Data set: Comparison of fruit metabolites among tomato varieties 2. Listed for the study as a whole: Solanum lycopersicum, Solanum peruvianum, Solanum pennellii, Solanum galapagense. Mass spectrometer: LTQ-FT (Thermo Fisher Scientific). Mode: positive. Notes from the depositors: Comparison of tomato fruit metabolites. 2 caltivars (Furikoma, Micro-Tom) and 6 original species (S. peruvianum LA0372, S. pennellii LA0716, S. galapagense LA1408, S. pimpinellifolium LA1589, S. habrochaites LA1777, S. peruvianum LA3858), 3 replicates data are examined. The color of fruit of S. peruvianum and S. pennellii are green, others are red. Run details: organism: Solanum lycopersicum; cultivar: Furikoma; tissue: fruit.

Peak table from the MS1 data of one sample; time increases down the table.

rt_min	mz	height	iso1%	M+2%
55.63	309.005	4.2e4	-	-
55.87	235.181	1.8e5	-	-
55.95	309.006	4.0e4	-	-
56.01	265.954	5.0e4	-	-
56.06	310.000	2.6e5	12	36
56.06	610.292	2.2e5	-	-
56.14	811.426	2.3e5	-	-
56.19	810.423	4.6e5	80	-
56.25	609.288	6.7e5	36	-
56.25	308.003	3.1e5	-	-
56.25	310.000	3.1e5	-	-
56.25	235.182	1.4e5	-	-
56.25	311.997	9.4e4	-	-
56.43	810.920	7.3e5	-	-
56.43	311.996	1.6e5	9	-
56.43	309.995	8.1e4	-	-
56.43	267.951	6.8e4	-	-
56.43	265.954	6.4e4	-	-
56.43	309.005	6.3e4	-	-
56.43	378.036	6.1e4	-	-
56.43	818.920	4.5e4	-	-
56.64	235.181	1.6e5	-	-
